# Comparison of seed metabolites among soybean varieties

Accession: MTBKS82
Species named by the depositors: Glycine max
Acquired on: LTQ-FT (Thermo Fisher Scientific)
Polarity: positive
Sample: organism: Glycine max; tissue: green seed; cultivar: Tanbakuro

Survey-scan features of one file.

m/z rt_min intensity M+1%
609.228 45.21 1.1e3 -
1133.662 45.25 1.5e3 -
1140.572 45.25 1.5e3 -
778.564 45.25 1.4e3 -
625.250 45.25 1.3e3 -
726.493 45.25 1.1e3 -
379.044 45.30 8.1e2 -
378.016 45.39 2.6e3 -
780.568 45.39 1.6e3 -
1119.828 45.39 1.5e3 -
1133.837 45.39 1.3e3 -
810.874 45.39 1.2e3 -
1103.757 45.39 1.2e3 -
810.942 45.39 1.2e3 -
810.326 45.39 1.1e3 -
378.056 45.39 1.0e3 -
833.448 45.39 7.7e2 -
378.039 45.43 3.8e3 -
376.019 45.43 2.3e3 -
1140.704 45.43 1.4e3 -
1102.798 45.43 1.2e3 -
540.612 45.47 3.0e3 -
236.184 45.47 2.5e3 -
378.046 45.47 1.5e3 -
583.391 45.47 1.4e3 -
584.418 45.52 4.9e3 -
1123.735 45.52 1.8e3 -
376.049 45.52 1.7e3 -
625.292 45.52 8.2e2 -
609.243 45.52 7.2e2 -
1123.709 45.56 2.9e3 79
709.464 45.56 1.2e3 -
583.439 45.56 8.7e2 -
1118.776 45.61 3.4e3 -
1118.814 45.61 2.9e3 -
378.016 45.61 2.7e3 -
376.010 45.61 1.1e3 -
376.054 45.61 1.0e3 -
780.581 45.61 8.6e2 -
739.455 45.65 1.9e3 -
858.547 45.65 1.4e3 -
1119.865 45.65 1.0e3 -
559.854 45.65 8.5e2 -
597.487 45.70 2.0e3 -
687.498 45.70 1.3e3 -
685.499 45.70 1.2e3 -
1124.597 45.70 1.2e3 -
779.502 45.70 1.1e3 -
1132.613 45.70 8.4e2 -
686.449 45.74 1.8e3 -
1102.791 45.74 1.7e3 -
1132.655 45.74 1.2e3 -
551.341 45.74 7.8e2 -
874.545 45.78 4.2e3 -
376.019 45.78 2.4e3 -
541.282 45.78 1.9e3 -
485.287 45.78 1.8e3 -
1132.707 45.83 2.0e3 -
1119.646 45.83 2.0e3 -
857.547 45.83 1.5e3 -
1132.875 45.83 9.5e2 -
378.039 45.87 3.6e3 -
1119.825 45.87 1.5e3 -
1119.555 45.87 1.3e3 -
810.328 45.87 7.8e2 -
380.018 45.87 7.2e2 -
723.460 45.92 5.1e3 -
754.502 45.92 2.2e3 -
1133.828 45.92 1.1e3 -
693.417 45.92 1.0e3 -
778.498 45.96 2.1e3 -
377.041 45.96 2.0e3 -
304.641 45.96 1.4e3 -
740.455 45.96 1.3e3 -
857.446 45.96 1.0e3 -
857.468 46.01 1.8e3 -
598.491 46.01 1.4e3 -
1147.757 46.01 1.4e3 -
551.331 46.01 1.0e3 -
685.433 46.01 8.7e2 -
235.176 46.05 2.5e3 -
724.464 46.05 2.0e3 -
1118.599 46.05 1.4e3 -
780.517 46.05 1.1e3 -
726.471 46.05 1.1e3 -
591.498 46.10 3.5e3 -
859.525 46.10 2.0e3 -
687.490 46.10 1.4e3 -
188.017 46.10 1.3e3 -
559.342 46.10 1.3e3 -
190.015 46.10 9.4e2 -
189.015 46.10 8.6e2 -
1101.911 46.10 8.0e2 -
753.553 46.14 4.2e3 54
1119.780 46.14 2.4e3 -
875.548 46.14 2.1e3 -
382.029 46.14 1.7e3 -
758.496 46.14 1.6e3 -
709.500 46.14 1.4e3 -
857.475 46.14 1.1e3 -
625.250 46.14 8.4e2 -
1102.844 46.14 8.1e2 -
711.496 46.19 2.9e3 -
378.016 46.23 3.0e3 -
742.475 46.23 1.4e3 -
796.550 46.23 1.3e3 -
1119.604 46.23 1.2e3 -
1132.575 46.23 9.7e2 -
377.035 46.23 8.6e2 -
541.282 46.28 1.4e3 -
753.574 46.32 1.0e3 -
1124.605 46.32 9.5e2 -
188.018 46.32 8.1e2 -
932.631 46.37 4.0e3 63
858.573 46.37 8.0e2 -
741.471 46.41 2.8e3 -
687.459 46.41 9.6e2 -
236.184 46.46 3.2e3 -
740.505 46.46 1.3e3 -
717.527 46.46 1.2e3 -
709.516 46.46 8.9e2 -
779.556 46.46 8.5e2 -
377.041 46.50 3.1e3 -
597.491 46.50 1.4e3 -
378.007 46.50 8.4e2 -
607.266 46.55 1.3e3 -
1120.782 46.55 1.3e3 -
810.942 46.55 9.9e2 -
1139.563 46.55 9.7e2 -
858.474 46.55 7.4e2 -
1123.710 46.59 3.0e3 -
862.328 46.59 3.0e3 -
1102.581 46.59 1.8e3 41
551.854 46.59 1.7e3 -
609.267 46.64 1.7e3 -
1118.861 46.64 1.6e3 -
1121.732 46.64 1.5e3 -
864.325 46.64 1.3e3 -
726.473 46.64 1.2e3 -
857.571 46.64 9.1e2 -
380.023 46.68 1.5e3 -
1103.613 46.68 1.2e3 -
741.492 46.68 9.6e2 -
1101.614 46.73 2.9e3 -
376.019 46.73 2.5e3 -
550.829 46.73 1.5e3 -
696.434 46.73 1.5e3 -
696.488 46.73 8.7e2 -
304.641 46.73 8.3e2 -
695.446 46.73 7.6e2 -
189.015 46.73 7.3e2 -
864.259 46.77 3.7e3 -
1101.534 46.77 2.6e3 -
559.343 46.77 1.3e3 -
378.044 46.77 1.3e3 -
378.016 46.81 2.8e3 -
834.540 46.81 2.4e3 -
1101.830 46.81 1.9e3 -
1101.871 46.81 8.7e2 -
1118.641 46.86 2.2e3 -
817.515 46.86 1.5e3 -
758.496 46.86 1.2e3 -
188.018 46.86 1.1e3 -
710.470 46.86 9.1e2 -
625.248 46.86 7.4e2 -
235.169 46.86 7.3e2 -
727.492 46.90 1.9e3 -
712.503 46.90 1.3e3 -
235.186 46.95 1.4e3 -
709.516 46.95 1.3e3 -
236.178 46.95 8.0e2 -
1135.751 46.99 1.4e3 -
1104.724 46.99 1.3e3 -
610.260 46.99 9.6e2 -
723.426 46.99 7.4e2 -
609.230 47.04 1.2e3 -
617.514 47.04 1.2e3 -
696.452 47.04 8.7e2 -
873.581 47.08 1.6e3 -
236.184 47.17 3.4e3 -
958.649 47.17 1.7e3 -
687.494 47.22 1.4e3 -
551.341 47.22 1.2e3 -
379.049 47.22 8.2e2 -
1104.707 47.26 2.6e3 -
551.854 47.26 1.6e3 -
347.730 47.26 1.3e3 -
599.410 47.31 3.7e3 35
1102.619 47.31 2.2e3 -
1102.537 47.31 1.8e3 -
573.487 47.31 1.5e3 -
379.044 47.31 1.4e3 -
1133.835 47.31 1.3e3 -
685.499 47.31 1.0e3 -
1132.875 47.31 8.6e2 -
188.018 47.35 7.6e2 -
308.001 47.39 1.7e3 -
117.589 47.39 9.9e2 -
810.894 47.39 8.0e2 -
1101.824 47.44 1.6e3 -
1103.755 47.44 1.4e3 -
304.641 47.44 1.3e3 -
1103.622 47.44 8.5e2 -
1123.709 47.48 3.8e3 -
885.553 47.48 1.6e3 -
695.416 47.48 1.3e3 -
1119.634 47.48 1.0e3 -
778.564 47.48 9.6e2 -
810.327 47.48 7.4e2 110
1123.591 47.53 1.7e3 -
392.267 47.53 9.2e2 -
740.469 47.57 1.2e3 -
376.054 47.57 1.1e3 -
309.998 47.57 1.1e3 -
695.432 47.61 2.8e3 53
380.038 47.61 2.3e3 -
391.296 47.61 2.2e3 -
741.488 47.61 1.1e3 -
741.568 47.61 1.1e3 -
740.582 47.61 1.1e3 -
626.280 47.61 1.0e3 -
189.014 47.61 8.9e2 -
391.305 47.61 8.9e2 -
695.482 47.65 2.5e3 -
740.545 47.65 1.9e3 -
391.263 47.65 1.8e3 -
550.830 47.65 1.1e3 -
391.291 47.69 3.6e3 -
609.294 47.69 2.7e3 -
810.372 47.69 1.4e3 -
195.641 47.69 1.2e3 -
1123.816 47.69 1.0e3 -
391.274 47.74 3.6e3 29
855.504 47.74 1.6e3 -
195.640 47.74 1.3e3 -
687.488 47.74 1.2e3 -
378.050 47.74 1.1e3 -
378.016 47.78 2.7e3 -
1123.592 47.78 1.8e3 -
999.559 47.78 1.3e3 -
392.272 47.78 1.1e3 -
712.458 47.78 8.3e2 -
391.269 47.82 1.8e3 -
1147.757 47.82 1.5e3 -
1119.656 47.82 8.0e2 -
376.019 47.86 2.9e3 -
1125.643 47.86 9.3e2 -
377.044 47.86 8.8e2 -
392.289 47.90 3.6e3 -
1126.690 47.90 1.7e3 -
1000.564 47.90 1.0e3 -
188.018 47.90 8.1e2 -
695.498 47.95 2.0e3 -
811.921 47.95 1.2e3 -
1132.568 47.95 9.5e2 95
378.010 47.95 9.3e2 -
380.016 47.95 7.9e2 -
871.575 47.99 4.7e3 -
711.460 47.99 1.0e3 -
236.179 47.99 8.3e2 -
391.256 47.99 7.2e2 -
376.048 48.03 1.8e3 -
778.567 48.03 9.2e2 -
381.036 48.08 2.7e3 -
236.185 48.08 2.4e3 -
740.485 48.08 1.8e3 -
304.640 48.08 9.3e2 -
376.019 48.12 3.0e3 -
1118.645 48.12 2.1e3 -
740.562 48.12 1.8e3 -
696.502 48.12 1.2e3 -
309.998 48.12 1.1e3 -
610.261 48.12 9.0e2 -
696.451 48.12 8.9e2 -
379.038 48.17 5.0e3 -
1007.751 48.17 1.4e3 -
1133.665 48.17 1.3e3 -
379.029 48.17 1.2e3 -
1103.578 48.17 9.1e2 -
728.522 48.21 1.8e3 -
693.449 48.21 1.5e3 -
772.513 48.21 1.5e3 -
709.446 48.21 1.3e3 -
696.488 48.21 1.2e3 -
189.015 48.21 1.1e3 -
999.558 48.21 9.9e2 -
1101.643 48.25 2.2e3 67
625.459 48.25 2.2e3 -
1104.709 48.25 2.1e3 -
713.495 48.25 1.9e3 -
741.548 48.25 1.6e3 -
810.461 48.25 1.6e3 -
695.449 48.25 1.5e3 -
1134.796 48.25 1.5e3 -
1133.576 48.25 1.4e3 -
1119.860 48.25 1.1e3 -
559.343 48.25 9.6e2 -
712.532 48.25 8.2e2 -
378.016 48.30 2.8e3 -
1119.781 48.30 2.0e3 -
740.448 48.30 1.2e3 -
1119.555 48.30 1.1e3 -
573.488 48.30 1.0e3 -
1132.583 48.30 8.2e2 -
1101.499 48.30 8.1e2 -
872.577 48.34 3.6e3 -
609.267 48.34 1.4e3 -
188.018 48.34 1.1e3 -
541.281 48.34 1.1e3 -
376.053 48.34 8.4e2 -
1124.598 48.39 1.3e3 -
1119.647 48.39 1.0e3 -
754.503 48.43 2.5e3 -
607.266 48.43 1.7e3 -
740.489 48.43 1.7e3 -
379.030 48.43 1.4e3 -
712.454 48.43 9.8e2 -
741.567 48.43 9.8e2 -
756.482 48.47 1.4e3 -
377.032 48.47 1.1e3 -
1103.758 48.47 9.4e2 -
376.019 48.52 2.4e3 25
1120.754 48.52 2.1e3 -
1125.748 48.52 9.7e2 -
1119.604 48.52 9.5e2 -
697.471 48.56 2.0e3 -
347.725 48.56 9.5e2 -
117.589 48.56 8.1e2 -
309.998 48.61 1.3e3 -
1119.656 48.61 1.2e3 -
1119.697 48.65 3.8e3 -
1139.699 48.70 2.3e3 -
597.488 48.70 1.9e3 -
249.206 48.70 1.1e3 -
625.292 48.70 7.2e2 -
810.374 48.74 9.9e2 -
347.729 48.74 9.0e2 -
376.019 48.79 2.3e3 -
695.448 48.79 1.7e3 -
188.017 48.79 1.1e3 -
304.637 48.79 9.7e2 -
381.029 48.79 7.4e2 -
378.045 48.83 2.0e3 -
728.523 48.83 1.9e3 -
1101.870 48.83 1.3e3 -
716.542 48.83 9.8e2 -
378.016 48.88 2.4e3 -
703.213 48.88 1.3e3 -
740.448 48.92 1.2e3 -
1101.471 48.92 9.5e2 -
607.292 48.97 2.2e3 -
1102.834 48.97 1.1e3 -
1123.592 49.01 1.7e3 -
779.554 49.01 1.2e3 -
584.423 49.01 1.1e3 -
1104.722 49.01 1.0e3 -
712.456 49.01 9.8e2 -
608.295 49.06 1.8e3 -
756.481 49.06 9.0e2 -
236.184 49.10 2.7e3 -
1132.708 49.10 2.5e3 -
573.489 49.10 9.6e2 -
1123.435 49.10 7.4e2 -
377.041 49.15 2.7e3 -
1140.617 49.15 2.0e3 -
304.635 49.15 1.3e3 -
1139.524 49.15 1.3e3 -
567.420 49.19 1.8e3 -
541.281 49.19 1.6e3 -
1126.688 49.19 1.3e3 -
712.491 49.30 4.6e3 -
1140.702 49.30 1.9e3 -
1125.602 49.30 1.1e3 -
810.440 49.30 9.7e2 -
189.015 49.30 9.3e2 -
304.640 49.30 8.0e2 -
1125.744 49.30 8.0e2 -
1139.614 49.34 3.2e3 -
1133.709 49.34 1.8e3 -
683.464 49.34 1.5e3 -
1124.787 49.34 9.7e2 -
188.018 49.34 8.9e2 -
1124.711 49.38 3.3e3 -
280.263 49.38 2.5e3 -
626.280 49.38 1.2e3 -
875.546 49.38 1.2e3 -
740.563 49.38 1.0e3 -
1119.633 49.43 1.4e3 -
347.728 49.43 1.2e3 -
1118.849 49.43 9.5e2 -
1120.606 49.43 8.9e2 -
540.947 49.47 2.8e3 -
716.508 49.47 1.3e3 -
550.828 49.47 1.2e3 -
1133.578 49.47 8.2e2 -
1125.713 49.52 1.1e3 -
696.487 49.52 1.1e3 -
779.543 49.56 1.4e3 -
1101.873 49.56 1.0e3 -
685.501 49.56 8.9e2 -
